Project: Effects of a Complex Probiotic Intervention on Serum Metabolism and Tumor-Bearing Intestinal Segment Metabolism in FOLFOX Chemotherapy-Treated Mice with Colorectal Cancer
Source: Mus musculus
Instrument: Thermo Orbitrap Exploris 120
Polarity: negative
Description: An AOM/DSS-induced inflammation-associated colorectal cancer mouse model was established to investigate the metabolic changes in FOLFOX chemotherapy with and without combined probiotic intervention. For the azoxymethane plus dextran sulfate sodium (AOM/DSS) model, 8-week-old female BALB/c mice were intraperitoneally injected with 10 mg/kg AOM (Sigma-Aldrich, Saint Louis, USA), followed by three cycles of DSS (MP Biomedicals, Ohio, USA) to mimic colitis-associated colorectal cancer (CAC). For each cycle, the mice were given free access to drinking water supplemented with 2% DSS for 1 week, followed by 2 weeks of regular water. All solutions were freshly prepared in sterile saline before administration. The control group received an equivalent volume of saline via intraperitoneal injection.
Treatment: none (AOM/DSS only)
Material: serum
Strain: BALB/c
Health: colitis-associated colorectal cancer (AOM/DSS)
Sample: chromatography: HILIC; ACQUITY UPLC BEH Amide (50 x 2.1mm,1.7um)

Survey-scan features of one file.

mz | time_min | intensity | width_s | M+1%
1135.614 | 1.83 | 1.6e5 | 3 | -
518.324 | 1.83 | 1.6e5 | 3 | -
1075.634 | 1.84 | 1.8e6 | 5 | 74
544.316 | 1.84 | 1.3e6 | 5 | 27
538.350 | 1.84 | 1.3e6 | 5 | 26
1101.714 | 1.84 | 1.2e6 | 3 | 46
638.438 | 1.84 | 1.2e6 | 5 | 37
612.259 | 1.84 | 8.7e5 | 5 | 34
273.170 | 1.84 | 7.8e5 | 3 | -
628.232 | 1.84 | 6.0e5 | 4 | 30
182.012 | 1.84 | 3.8e5 | 3 | -
571.334 | 1.84 | 3.5e5 | 5 | -
639.278 | 1.84 | 3.3e5 | 3 | -
638.320 | 1.84 | 2.7e5 | 4 | -
622.371 | 1.84 | 2.5e5 | 4 | -
655.251 | 1.84 | 2.5e5 | 3 | -
552.283 | 1.84 | 1.7e5 | 3 | -
1053.656 | 1.86 | 1.7e6 | 5 | 55
660.347 | 1.86 | 1.4e6 | 4 | 37
409.235 | 1.86 | 9.7e5 | 4 | 24
612.302 | 1.86 | 8.3e5 | 4 | -
636.303 | 1.86 | 7.9e5 | 4 | 32
588.258 | 1.86 | 6.7e5 | 3 | -
676.321 | 1.86 | 6.4e5 | 4 | -
262.059 | 1.86 | 6.3e5 | 3 | -
652.278 | 1.86 | 4.2e5 | 4 | -
604.233 | 1.86 | 4.2e5 | 3 | -
590.254 | 1.86 | 3.7e5 | 3 | -
235.973 | 1.86 | 3.5e5 | 9 | -
186.088 | 1.86 | 2.5e5 | 7 | -
736.333 | 1.86 | 2.4e5 | 3 | -
172.957 | 1.86 | 2.0e5 | 4 | -
615.277 | 1.86 | 1.8e5 | 5 | -
570.336 | 1.86 | 1.8e5 | 6 | -
636.347 | 1.87 | 1.5e6 | 4 | 30
151.006 | 1.87 | 1.0e6 | 3 | -
226.082 | 1.87 | 9.1e5 | 4 | -
156.990 | 1.87 | 7.2e5 | 15 | -
201.025 | 1.87 | 7.2e5 | 12 | -
1019.607 | 1.87 | 6.6e5 | 4 | 73
652.320 | 1.87 | 5.9e5 | 4 | -
995.607 | 1.87 | 5.5e5 | 3 | 40
161.081 | 1.87 | 5.2e5 | 3 | -
636.420 | 1.87 | 4.7e5 | 4 | -
659.511 | 1.87 | 4.4e5 | 5 | 35
608.355 | 1.87 | 4.0e5 | 4 | -
537.329 | 1.87 | 3.8e5 | 3 | -
628.278 | 1.87 | 3.8e5 | 3 | -
757.389 | 1.87 | 3.7e5 | 3 | -
564.329 | 1.87 | 3.2e5 | 3 | -
606.231 | 1.87 | 3.2e5 | 3 | -
297.206 | 1.87 | 3.2e5 | 7 | -
588.360 | 1.87 | 3.1e5 | 5 | -
121.029 | 1.87 | 2.9e5 | 11 | -
286.103 | 1.87 | 2.8e5 | 3 | -
613.383 | 1.87 | 2.7e5 | 4 | -
325.088 | 1.87 | 2.7e5 | 11 | -
494.323 | 1.87 | 2.4e5 | 5 | -
227.201 | 1.87 | 2.4e5 | 12 | -
781.435 | 1.87 | 2.4e5 | 3 | -
959.642 | 1.87 | 2.3e5 | 4 | -
295.227 | 1.87 | 2.0e5 | 12 | -
205.159 | 1.87 | 1.5e5 | 10 | -
1049.679 | 1.88 | 1.5e6 | 3 | 60
277.082 | 1.88 | 1.5e6 | 3 | -
1099.628 | 1.88 | 1.3e6 | 3 | 62
1098.628 | 1.88 | 1.0e6 | 3 | -
282.251 | 1.88 | 1.0e6 | 38 | 14
630.373 | 1.88 | 7.9e5 | 3 | 39
1124.640 | 1.88 | 6.5e5 | 3 | -
113.024 | 1.88 | 5.3e5 | 17 | -
528.284 | 1.88 | 5.2e5 | 4 | -
598.370 | 1.88 | 4.0e5 | 5 | -
1043.605 | 1.88 | 4.0e5 | 3 | 66
211.108 | 1.88 | 2.9e5 | 13 | -
611.369 | 1.88 | 2.9e5 | 5 | -
450.298 | 1.88 | 2.6e5 | 3 | -
88.004 | 1.88 | 2.4e5 | 11 | -
88.040 | 1.88 | 2.2e5 | 11 | -
624.423 | 1.88 | 2.2e5 | 3 | -
214.108 | 1.88 | 2.1e5 | 3 | -
112.015 | 1.88 | 2.0e5 | 3 | -
205.028 | 1.88 | 1.9e5 | 4 | -
147.029 | 1.88 | 1.4e5 | 6 | -
628.322 | 1.89 | 1.9e6 | 4 | -
1073.624 | 1.89 | 1.5e6 | 6 | -
572.347 | 1.89 | 1.4e6 | 3 | 37
552.307 | 1.89 | 1.3e6 | 4 | -
156.066 | 1.89 | 7.9e5 | 3 | -
708.347 | 1.89 | 7.5e5 | 3 | 50
1125.648 | 1.89 | 7.4e5 | 3 | -
1123.631 | 1.89 | 4.9e5 | 3 | -
599.367 | 1.89 | 4.8e5 | 3 | -
553.334 | 1.89 | 4.3e5 | 3 | -
460.282 | 1.89 | 4.1e5 | 3 | -
327.232 | 1.89 | 4.0e5 | 12 | -
724.322 | 1.89 | 3.1e5 | 3 | -
482.313 | 1.89 | 3.1e5 | 4 | -
244.082 | 1.89 | 1.9e5 | 12 | -
83.025 | 1.89 | 1.7e5 | 7 | -
221.066 | 1.89 | 1.6e5 | 3 | -
1145.680 | 1.90 | 1.3e6 | 4 | 66
1169.679 | 1.90 | 1.3e6 | 3 | -
869.550 | 1.90 | 1.2e6 | 3 | -
777.572 | 1.90 | 1.2e6 | 3 | 55
664.378 | 1.90 | 1.1e6 | 5 | -
684.346 | 1.90 | 1.1e6 | 5 | -
98.024 | 1.90 | 8.9e5 | 20 | -
155.001 | 1.90 | 5.6e5 | 15 | -
248.095 | 1.90 | 4.7e5 | 3 | -
1047.637 | 1.90 | 2.2e5 | 5 | -
106.041 | 1.90 | 2.0e5 | 6 | -
686.357 | 1.90 | 2.0e5 | 5 | -
86.024 | 1.90 | 2.0e5 | 4 | -
1101.650 | 1.91 | 1.9e6 | 3 | 56
1081.687 | 1.91 | 1.8e6 | 3 | 54
594.375 | 1.91 | 7.7e5 | 5 | -
101.061 | 1.92 | 1.8e6 | 3 | -
1079.667 | 1.92 | 8.4e5 | 3 | -
565.360 | 1.92 | 7.7e5 | 3 | -
176.038 | 1.92 | 7.2e5 | 3 | -
103.035 | 1.92 | 6.5e5 | 12 | -
123.902 | 1.92 | 5.3e5 | 21 | -
309.206 | 1.92 | 4.0e5 | 9 | -
1123.689 | 1.93 | 1.7e6 | 5 | 47
221.640 | 1.93 | 1.6e6 | 3 | -
895.531 | 1.93 | 1.5e6 | 2 | -
600.328 | 1.93 | 7.5e5 | 4 | -
219.175 | 1.93 | 4.1e5 | 34 | -
269.248 | 1.93 | 3.4e5 | 15 | -
967.549 | 1.94 | 1.4e6 | 3 | -
158.060 | 1.94 | 7.7e5 | 19 | -
97.040 | 1.94 | 4.9e5 | 14 | -
452.277 | 1.95 | 1.5e6 | 5 | -
596.425 | 1.95 | 3.9e5 | 5 | -
566.345 | 1.97 | 1.6e6 | 6 | 32
249.087 | 1.97 | 1.2e6 | 2 | -
855.499 | 1.97 | 1.1e6 | 2 | -
782.495 | 1.97 | 9.9e5 | 3 | -
660.348 | 1.97 | 7.5e5 | 4 | -
760.510 | 1.97 | 4.9e5 | 3 | -
99.008 | 1.97 | 2.5e5 | 5 | -
215.013 | 1.97 | 2.4e5 | 5 | -
95.615 | 1.98 | 1.4e6 | 2 | -
564.329 | 1.98 | 1.2e6 | 3 | -
1053.650 | 1.98 | 1.2e6 | 5 | -
119.298 | 1.98 | 8.8e5 | 3 | -
494.323 | 1.98 | 6.6e5 | 3 | -
119.409 | 1.98 | 5.2e5 | 3 | -
144.587 | 1.98 | 3.8e5 | 3 | -
211.108 | 1.98 | 3.1e5 | 5 | -
177.040 | 1.98 | 3.0e5 | 3 | -
409.234 | 1.99 | 1.2e6 | 4 | -
138.587 | 1.99 | 6.2e5 | 3 | -
116.742 | 1.99 | 5.7e5 | 3 | -
435.249 | 1.99 | 2.9e5 | 3 | -
928.565 | 1.99 | 2.8e5 | 3 | -
217.061 | 1.99 | 2.6e5 | 2 | -
88.040 | 1.99 | 2.6e5 | 4 | -
131.034 | 1.99 | 2.4e5 | 5 | -
1047.659 | 2.00 | 1.4e6 | 3 | -
652.321 | 2.00 | 1.4e6 | 4 | 31
537.329 | 2.00 | 1.3e6 | 4 | 31
119.034 | 2.00 | 1.1e6 | 5 | -
116.631 | 2.00 | 1.1e6 | 3 | -
831.500 | 2.00 | 9.9e5 | 3 | -
568.395 | 2.00 | 8.5e5 | 3 | 34
999.636 | 2.00 | 8.4e5 | 3 | -
253.216 | 2.00 | 8.1e5 | 33 | -
904.563 | 2.00 | 6.4e5 | 3 | -
158.081 | 2.00 | 4.9e5 | 3 | -
821.515 | 2.00 | 4.1e5 | 2 | -
1072.662 | 2.00 | 3.9e5 | 3 | -
214.108 | 2.00 | 2.9e5 | 5 | -
227.200 | 2.00 | 2.5e5 | 5 | -
186.088 | 2.00 | 2.4e5 | 4 | -
117.055 | 2.01 | 1.8e6 | 3 | -
494.359 | 2.01 | 1.4e6 | 3 | 32
807.500 | 2.01 | 1.0e6 | 2 | 50
528.285 | 2.01 | 1.0e6 | 3 | -
303.232 | 2.01 | 8.8e5 | 39 | 30
87.045 | 2.01 | 5.6e5 | 3 | -
498.261 | 2.01 | 4.8e5 | 3 | -
712.335 | 2.01 | 4.7e5 | 3 | -
612.302 | 2.01 | 4.4e5 | 3 | -
136.891 | 2.01 | 4.4e5 | 4 | -
109.040 | 2.01 | 4.1e5 | 9 | -
327.232 | 2.01 | 2.9e5 | 71 | -
277.216 | 2.01 | 2.7e5 | 3 | -
132.867 | 2.01 | 2.7e5 | 4 | -
106.041 | 2.01 | 2.6e5 | 5 | -
257.238 | 2.01 | 2.4e5 | 5 | -
125.899 | 2.01 | 2.4e5 | 5 | -
210.016 | 2.01 | 2.4e5 | 4 | -
761.579 | 2.01 | 2.1e5 | 3 | -
245.092 | 2.01 | 1.9e5 | 4 | -
466.293 | 2.02 | 1.4e6 | 3 | -
810.524 | 2.02 | 8.0e5 | 7 | 54
151.060 | 2.02 | 4.9e5 | 3 | -
604.232 | 2.02 | 2.9e5 | 3 | -
254.062 | 2.02 | 1.6e5 | 3 | -
683.099 | 2.02 | 1.5e5 | 14 | -
570.339 | 2.03 | 1.0e6 | 3 | -
582.340 | 2.03 | 9.7e5 | 2 | -
947.606 | 2.03 | 8.1e5 | 3 | -
543.304 | 2.03 | 5.0e5 | 3 | -
92.034 | 2.03 | 4.7e5 | 2 | -
295.227 | 2.03 | 1.4e5 | 25 | -
516.321 | 2.04 | 1.1e6 | 3 | -
543.339 | 2.04 | 7.8e5 | 3 | 21
171.027 | 2.04 | 7.5e5 | 9 | -
929.561 | 2.04 | 7.1e5 | 2 | -
561.254 | 2.04 | 6.8e5 | 3 | -
588.290 | 2.04 | 5.7e5 | 3 | -
534.236 | 2.04 | 5.2e5 | 3 | 24
249.078 | 2.04 | 4.9e5 | 3 | -
529.288 | 2.04 | 4.9e5 | 4 | -
275.057 | 2.04 | 4.4e5 | 5 | -
515.288 | 2.04 | 4.3e5 | 3 | -
474.261 | 2.04 | 4.3e5 | 3 | -
518.317 | 2.04 | 3.9e5 | 3 | -
577.228 | 2.04 | 3.6e5 | 3 | -
598.371 | 2.04 | 3.1e5 | 6 | -
618.273 | 2.04 | 1.9e5 | 5 | -
788.541 | 2.04 | 1.8e5 | 5 | -
786.526 | 2.04 | 1.7e5 | 5 | -
162.956 | 2.04 | 1.6e5 | 6 | -
247.062 | 2.04 | 1.3e5 | 8 | -
300.066 | 2.04 | 1.1e5 | 6 | -
610.370 | 2.05 | 9.4e5 | 5 | 28
537.254 | 2.05 | 7.8e5 | 3 | -
553.228 | 2.05 | 6.4e5 | 3 | -
450.261 | 2.05 | 5.9e5 | 3 | -
270.974 | 2.05 | 5.8e5 | 6 | -
564.290 | 2.05 | 3.8e5 | 3 | -
146.982 | 2.05 | 3.5e5 | 7 | -
267.071 | 2.05 | 3.4e5 | 6 | -
288.985 | 2.05 | 3.2e5 | 6 | -
925.516 | 2.05 | 2.3e5 | 3 | -
269.978 | 2.05 | 2.1e5 | 3 | -
252.979 | 2.05 | 1.9e5 | 5 | -
148.979 | 2.05 | 1.7e5 | 5 | -
927.537 | 2.05 | 1.7e5 | 3 | -
943.507 | 2.05 | 1.4e5 | 4 | -
189.975 | 2.05 | 1.4e5 | 5 | -
313.050 | 2.05 | 1.3e5 | 5 | -
970.524 | 2.05 | 1.3e5 | 6 | -
419.046 | 2.05 | 1.1e5 | 4 | -
246.980 | 2.05 | 1.0e5 | 17 | -
326.004 | 2.05 | 9.5e4 | 4 | -
307.033 | 2.07 | 1.6e6 | 5 | 12
612.386 | 2.07 | 1.5e6 | 5 | 33
115.020 | 2.07 | 9.2e5 | 7 | -
71.014 | 2.07 | 6.8e5 | 4 | -
291.056 | 2.07 | 6.0e5 | 5 | 30
632.354 | 2.07 | 4.3e5 | 4 | 35
305.142 | 2.07 | 3.3e5 | 4 | -
923.502 | 2.07 | 2.7e5 | 3 | 41
189.055 | 2.07 | 2.1e5 | 6 | -
925.746 | 2.07 | 1.2e5 | 4 | -
222.010 | 2.07 | 9.9e4 | 5 | -
285.270 | 2.07 | 9.1e4 | 9 | -
293.032 | 2.08 | 1.8e6 | 4 | 10
901.541 | 2.08 | 5.5e5 | 5 | 57
179.055 | 2.08 | 5.0e5 | 5 | -
119.946 | 2.08 | 4.0e5 | 15 | -
199.804 | 2.08 | 3.4e5 | 5 | -
114.024 | 2.08 | 2.8e5 | 5 | -
397.072 | 2.08 | 1.8e5 | 3 | -
92.927 | 2.08 | 1.6e5 | 5 | -
226.995 | 2.08 | 8.4e4 | 11 | -
239.076 | 2.08 | 7.4e4 | 7 | -
438.297 | 2.09 | 1.1e6 | 3 | -
190.051 | 2.09 | 1.0e6 | 5 | -
197.807 | 2.09 | 7.1e5 | 5 | -
195.810 | 2.09 | 6.9e5 | 4 | -
277.023 | 2.09 | 4.2e5 | 7 | -
174.001 | 2.09 | 2.8e5 | 7 | -
297.206 | 2.09 | 2.6e5 | 5 | -
672.349 | 2.09 | 2.6e5 | 3 | -
542.345 | 2.09 | 2.2e5 | 3 | -
642.338 | 2.09 | 1.8e5 | 3 | -
121.943 | 2.09 | 1.3e5 | 6 | -
263.058 | 2.09 | 1.2e5 | 4 | -
255.821 | 2.09 | 1.2e5 | 12 | -
257.818 | 2.09 | 9.9e4 | 10 | -
377.195 | 2.10 | 7.6e5 | 3 | -
295.190 | 2.10 | 3.2e5 | 5 | -
303.126 | 2.10 | 2.1e5 | 3 | -
186.034 | 2.10 | 1.8e5 | 7 | -
279.998 | 2.10 | 1.2e5 | 7 | -
187.062 | 2.10 | 9.2e4 | 5 | -
417.118 | 2.11 | 6.8e5 | 3 | -
618.339 | 2.11 | 5.5e5 | 3 | 37
330.202 | 2.11 | 5.0e5 | 4 | -
247.013 | 2.11 | 4.8e5 | 9 | -
648.349 | 2.11 | 3.0e5 | 3 | -
877.541 | 2.11 | 1.9e5 | 2 | -
496.303 | 2.11 | 1.3e5 | 3 | -
203.128 | 2.11 | 8.4e4 | 3 | -
223.028 | 2.11 | 6.5e4 | 3 | -
223.797 | 2.11 | 6.4e4 | 11 | -
295.129 | 2.12 | 5.0e5 | 3 | -
530.277 | 2.12 | 3.5e5 | 3 | 28
285.206 | 2.12 | 3.2e5 | 5 | -
467.300 | 2.12 | 2.5e5 | 4 | 27
273.170 | 2.12 | 1.9e5 | 5 | -
162.939 | 2.12 | 1.7e5 | 30 | -
225.926 | 2.12 | 1.5e5 | 17 | -
540.271 | 2.13 | 3.1e5 | 3 | -
142.050 | 2.13 | 2.7e5 | 3 | -
129.055 | 2.13 | 1.1e5 | 8 | -
165.837 | 2.13 | 1.0e5 | 14 | -
761.579 | 2.13 | 9.1e4 | 8 | -
172.030 | 2.13 | 6.7e4 | 7 | -
256.093 | 2.13 | 6.4e4 | 3 | -
157.123 | 2.13 | 5.6e4 | 15 | -
306.251 | 2.13 | 5.4e4 | 6 | -
171.056 | 2.13 | 5.0e4 | 22 | -
337.237 | 2.13 | 5.0e4 | 8 | -
868.604 | 2.13 | 4.9e4 | 6 | -
628.381 | 2.14 | 7.2e5 | 3 | 31
249.078 | 2.14 | 6.1e5 | 4 | -
601.346 | 2.14 | 3.3e5 | 3 | -
574.326 | 2.14 | 2.2e5 | 3 | -
619.456 | 2.14 | 2.1e5 | 9 | -
248.081 | 2.14 | 1.5e5 | 4 | -
121.029 | 2.14 | 1.4e5 | 16 | -
186.087 | 2.14 | 9.8e4 | 8 | -
146.024 | 2.14 | 6.3e4 | 14 | -
101.060 | 2.14 | 3.4e4 | 9 | -
141.016 | 2.16 | 1.5e6 | 6 | -
222.076 | 2.16 | 4.9e5 | 3 | -
151.061 | 2.16 | 4.3e5 | 6 | -
156.990 | 2.16 | 4.0e5 | 9 | -
516.271 | 2.16 | 2.8e5 | 3 | -
216.980 | 2.16 | 2.1e5 | 4 | -
131.071 | 2.16 | 1.9e5 | 3 | -
281.175 | 2.16 | 1.7e5 | 6 | -
173.026 | 2.16 | 8.9e4 | 11 | -
144.045 | 2.16 | 8.9e4 | 11 | -
240.035 | 2.16 | 8.8e4 | 18 | -
171.102 | 2.16 | 7.9e4 | 20 | -
271.051 | 2.16 | 7.3e4 | 4 | -
169.834 | 2.16 | 6.9e4 | 12 | -
138.019 | 2.16 | 6.0e4 | 7 | -
182.929 | 2.16 | 4.6e4 | 6 | -
259.815 | 2.16 | 3.9e4 | 11 | -
171.138 | 2.16 | 3.0e4 | 15 | -
155.009 | 2.17 | 8.9e5 | 3 | -
111.020 | 2.17 | 5.7e5 | 3 | -
134.894 | 2.17 | 5.6e5 | 12 | -
296.072 | 2.17 | 5.3e5 | 4 | -
239.987 | 2.17 | 4.0e5 | 3 | -
136.891 | 2.17 | 2.1e5 | 10 | -
269.054 | 2.17 | 2.1e5 | 4 | -
594.339 | 2.17 | 1.7e5 | 6 | -
97.040 | 2.17 | 9.1e4 | 7 | -
233.077 | 2.17 | 8.4e4 | 4 | -
148.970 | 2.17 | 6.1e4 | 16 | -
83.025 | 2.17 | 5.0e4 | 6 | -
255.250 | 2.17 | 4.8e4 | 37 | -
90.009 | 2.17 | 4.5e4 | 10 | -
113.035 | 2.17 | 3.8e4 | 11 | -
845.609 | 2.17 | 3.6e4 | 14 | -
485.067 | 2.17 | 3.5e4 | 11 | -
643.087 | 2.17 | 3.2e4 | 37 | -
105.019 | 2.17 | 3.2e4 | 9 | -
164.035 | 2.17 | 2.5e4 | 14 | -
283.190 | 2.18 | 1.1e6 | 5 | 18
215.053 | 2.18 | 1.0e6 | 3 | 7
103.044 | 2.18 | 7.0e5 | 2 | -
185.042 | 2.18 | 6.6e5 | 4 | -
231.027 | 2.18 | 4.8e5 | 3 | -
445.076 | 2.18 | 1.7e5 | 3 | -
291.039 | 2.18 | 1.6e5 | 4 | -
305.054 | 2.18 | 1.4e5 | 2 | -
443.256 | 2.18 | 1.2e5 | 4 | -
321.049 | 2.18 | 9.7e4 | 3 | -
311.185 | 2.18 | 8.7e4 | 5 | -
204.067 | 2.18 | 8.5e4 | 3 | -
620.459 | 2.18 | 8.0e4 | 7 | -
626.402 | 2.18 | 7.5e4 | 3 | -
255.046 | 2.18 | 6.9e4 | 27 | -
604.287 | 2.18 | 5.6e4 | 11 | -
762.581 | 2.18 | 5.3e4 | 6 | -
188.035 | 2.18 | 4.3e4 | 6 | -
134.047 | 2.18 | 3.9e4 | 11 | -
235.120 | 2.18 | 2.7e4 | 7 | -
570.340 | 2.19 | 1.8e6 | 4 | 30
214.076 | 2.19 | 1.7e6 | 2 | 13
103.035 | 2.19 | 8.4e5 | 4 | -
614.365 | 2.19 | 5.3e5 | 2 | -
511.326 | 2.19 | 4.5e5 | 3 | -
147.066 | 2.19 | 3.5e5 | 3 | -
600.350 | 2.19 | 2.9e5 | 3 | -
261.028 | 2.19 | 2.6e5 | 4 | -
573.314 | 2.19 | 1.8e5 | 3 | -
230.072 | 2.19 | 1.4e5 | 2 | -
546.295 | 2.19 | 1.4e5 | 3 | -
